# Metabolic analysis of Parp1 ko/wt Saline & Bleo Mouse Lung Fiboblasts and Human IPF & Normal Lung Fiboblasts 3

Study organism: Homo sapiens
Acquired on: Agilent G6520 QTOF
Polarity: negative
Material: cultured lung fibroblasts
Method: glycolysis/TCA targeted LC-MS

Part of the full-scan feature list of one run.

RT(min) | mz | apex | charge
18.17 | 263.056 | 6.7e2 | -
18.17 | 299.009 | 6.6e2 | -
18.17 | 558.066 | 6.5e2 | -
18.19 | 192.957 | 6.4e2 | -
18.21 | 162.837 | 5.6e2 | -
18.21 | 612.144 | 4.9e2 | -
18.22 | 129.090 | 9.1e2 | -
18.22 | 132.899 | 7.8e2 | -
18.22 | 501.261 | 5.8e2 | -
18.22 | 350.859 | 4.9e2 | -
18.24 | 171.101 | 9.2e2 | -
18.24 | 558.061 | 8.0e2 | -
18.24 | 273.881 | 5.6e2 | -
18.24 | 219.845 | 5.4e2 | -
18.26 | 192.908 | 5.9e2 | -
18.26 | 253.216 | 5.8e2 | -
18.27 | 211.063 | 5.7e2 | -
18.31 | 728.995 | 6.3e2 | -
18.31 | 581.954 | 5.8e2 | -
18.31 | 186.972 | 5.6e2 | -
18.32 | 489.279 | 7.3e2 | -
18.34 | 259.022 | 1.0e3 | -
18.34 | 274.052 | 8.0e2 | -
18.34 | 587.304 | 6.3e2 | -
18.34 | 160.844 | 5.0e2 | -
18.36 | 191.019 | 8.5e2 | -
18.36 | 221.842 | 5.1e2 | -
18.37 | 234.922 | 1.1e3 | -
18.37 | 255.822 | 9.2e2 | -
18.37 | 195.032 | 7.6e2 | -
18.37 | 133.001 | 5.7e2 | -
18.39 | 248.041 | 9.1e2 | -
18.41 | 755.976 | 9.7e2 | -
18.41 | 270.938 | 6.8e2 | -
18.41 | 276.927 | 5.8e2 | -
18.42 | 197.806 | 6.9e2 | -
18.42 | 433.295 | 6.2e2 | -
18.42 | 257.925 | 6.0e2 | -
18.42 | 212.927 | 5.4e2 | -
18.44 | 156.943 | 5.2e2 | -
18.46 | 362.049 | 9.7e2 | -
18.47 | 366.887 | 5.3e2 | -
18.49 | 193.053 | 1.0e3 | -
18.49 | 248.045 | 9.9e2 | -
18.49 | 208.071 | 8.7e2 | -
18.49 | 287.910 | 7.8e2 | -
18.52 | 257.819 | 9.0e2 | -
18.52 | 196.903 | 5.9e2 | -
18.52 | 515.282 | 5.3e2 | -
18.55 | 728.995 | 7.2e2 | -
18.55 | 978.977 | 6.1e2 | -
18.55 | 211.928 | 5.7e2 | -
18.55 | 276.932 | 5.6e2 | -
18.55 | 882.022 | 5.4e2 | -
18.55 | 269.247 | 4.9e2 | -
18.57 | 208.068 | 6.1e2 | -
18.57 | 160.842 | 5.4e2 | -
18.57 | 661.363 | 4.9e2 | -
18.59 | 263.051 | 8.5e2 | -
18.59 | 470.256 | 6.9e2 | -
18.59 | 305.024 | 6.5e2 | -
18.62 | 248.041 | 9.2e2 | -
18.62 | 176.895 | 7.4e2 | -
18.62 | 1063.020 | 7.3e2 | -
18.62 | 235.178 | 6.5e2 | -
18.62 | 433.290 | 5.7e2 | -
18.62 | 259.922 | 4.9e2 | -
18.64 | 155.948 | 8.1e2 | -
18.64 | 235.182 | 6.8e2 | -
18.65 | 364.886 | 8.9e2 | -
18.67 | 195.809 | 7.8e2 | -
18.67 | 192.956 | 6.4e2 | -
18.67 | 488.280 | 5.8e2 | -
18.69 | 187.096 | 5.1e2 | -
18.72 | 635.355 | 7.6e2 | -
18.72 | 257.923 | 7.4e2 | -
18.72 | 1007.997 | 6.1e2 | -
18.74 | 259.018 | 8.0e2 | -
18.75 | 227.200 | 1.0e3 | -
18.75 | 281.246 | 7.8e2 | -
18.75 | 940.001 | 5.3e2 | -
18.75 | 214.915 | 5.3e2 | -
18.79 | 517.038 | 9.4e2 | -
18.79 | 272.881 | 8.0e2 | -
18.79 | 1007.989 | 5.9e2 | -
18.80 | 299.082 | 9.7e2 | -
18.80 | 274.054 | 8.1e2 | -
18.80 | 116.073 | 6.3e2 | -
18.80 | 229.008 | 6.1e2 | -
18.80 | 433.292 | 6.0e2 | -
18.82 | 255.093 | 9.0e2 | -
18.82 | 248.045 | 8.4e2 | -
18.82 | 176.895 | 5.7e2 | -
18.82 | 503.276 | 5.4e2 | -
18.82 | 212.927 | 5.2e2 | -
18.84 | 233.926 | 8.1e2 | -
18.84 | 259.018 | 8.1e2 | -
18.84 | 121.030 | 6.8e2 | -
18.84 | 130.089 | 5.8e2 | -
18.84 | 235.181 | 5.1e2 | -
18.87 | 197.807 | 6.8e2 | -
18.87 | 513.301 | 5.4e2 | -
18.89 | 332.913 | 8.1e2 | -
18.89 | 263.053 | 7.0e2 | -
18.89 | 129.093 | 6.2e2 | -
18.89 | 211.061 | 5.5e2 | -
18.90 | 287.909 | 6.9e2 | -
18.90 | 255.089 | 6.6e2 | -
18.90 | 909.055 | 5.5e2 | -
18.90 | 882.016 | 5.0e2 | -
18.92 | 339.029 | 6.6e2 | -
18.92 | 250.975 | 6.3e2 | -
18.92 | 223.018 | 5.1e2 | -
18.92 | 366.887 | 4.9e2 | -
18.94 | 489.280 | 7.5e2 | -
18.94 | 513.295 | 6.0e2 | -
18.95 | 211.931 | 7.8e2 | -
18.95 | 156.942 | 5.4e2 | -
18.97 | 345.086 | 8.2e2 | -
18.97 | 274.050 | 8.0e2 | -
18.97 | 229.012 | 5.2e2 | -
18.99 | 155.946 | 9.2e2 | -
18.99 | 292.891 | 9.0e2 | -
18.99 | 581.958 | 6.4e2 | -
19.00 | 364.886 | 8.7e2 | -
19.00 | 470.254 | 8.0e2 | -
19.00 | 1007.997 | 7.4e2 | -
19.00 | 635.358 | 6.6e2 | -
19.00 | 196.902 | 6.4e2 | -
19.02 | 193.051 | 9.5e2 | -
19.02 | 581.951 | 6.1e2 | -
19.02 | 423.091 | 5.0e2 | -
19.04 | 325.015 | 1.1e3 | -
19.04 | 270.938 | 7.0e2 | -
19.04 | 160.840 | 6.4e2 | -
19.04 | 135.895 | 5.8e2 | -
19.04 | 444.237 | 5.8e2 | -
19.05 | 306.075 | 1.1e3 | -
19.05 | 171.100 | 8.4e2 | -
19.05 | 195.813 | 6.2e2 | -
19.07 | 227.201 | 9.7e2 | -
19.07 | 248.044 | 8.6e2 | -
19.07 | 152.935 | 5.0e2 | -
19.08 | 208.070 | 9.3e2 | -
19.10 | 195.905 | 7.5e2 | -
19.13 | 503.269 | 5.9e2 | -
19.13 | 281.243 | 5.6e2 | -
19.15 | 197.805 | 8.5e2 | -
19.17 | 259.919 | 7.6e2 | -
19.17 | 259.023 | 7.2e2 | -
19.17 | 728.993 | 5.3e2 | -
19.18 | 250.981 | 6.6e2 | -
19.18 | 195.808 | 5.4e2 | -
19.20 | 219.845 | 7.4e2 | -
19.20 | 147.029 | 5.8e2 | -
19.22 | 299.003 | 6.8e2 | -
19.22 | 276.933 | 5.7e2 | -
19.23 | 177.034 | 4.9e2 | -
19.25 | 292.886 | 6.8e2 | -
19.25 | 87.009 | 6.8e2 | -
19.25 | 186.972 | 6.0e2 | -
19.25 | 882.022 | 5.1e2 | -
19.27 | 410.082 | 9.4e2 | -
19.27 | 154.996 | 8.3e2 | -
19.27 | 192.959 | 5.6e2 | -
19.28 | 171.138 | 8.8e2 | -
19.28 | 171.103 | 8.6e2 | -
19.28 | 255.824 | 7.8e2 | -
19.28 | 301.010 | 5.1e2 | -
19.30 | 1008.002 | 6.7e2 | -
19.32 | 255.820 | 7.7e2 | -
19.32 | 259.916 | 6.9e2 | -
19.33 | 371.972 | 8.4e2 | -
19.33 | 281.249 | 8.4e2 | -
19.35 | 272.885 | 6.9e2 | -
19.35 | 709.942 | 6.0e2 | -
19.38 | 196.976 | 9.4e2 | -
19.40 | 259.023 | 8.3e2 | -
19.40 | 263.055 | 5.6e2 | -
19.40 | 223.022 | 5.4e2 | -
19.40 | 160.841 | 5.4e2 | -
19.42 | 209.931 | 1.0e3 | -
19.42 | 195.031 | 6.8e2 | -
19.43 | 171.134 | 9.9e2 | -
19.43 | 314.906 | 7.0e2 | -
19.43 | 978.971 | 5.7e2 | -
19.45 | 176.894 | 6.4e2 | -
19.45 | 513.300 | 6.0e2 | -
19.45 | 276.928 | 5.3e2 | -
19.45 | 331.922 | 5.2e2 | -
19.47 | 325.015 | 8.3e2 | -
19.47 | 470.253 | 7.6e2 | -
19.47 | 263.053 | 6.6e2 | -
19.47 | 339.017 | 5.3e2 | -
19.48 | 259.920 | 6.5e2 | -
19.48 | 250.977 | 6.5e2 | -
19.50 | 272.881 | 5.9e2 | -
19.52 | 116.929 | 7.5e2 | -
19.52 | 259.018 | 6.9e2 | -
19.53 | 121.031 | 7.1e2 | -
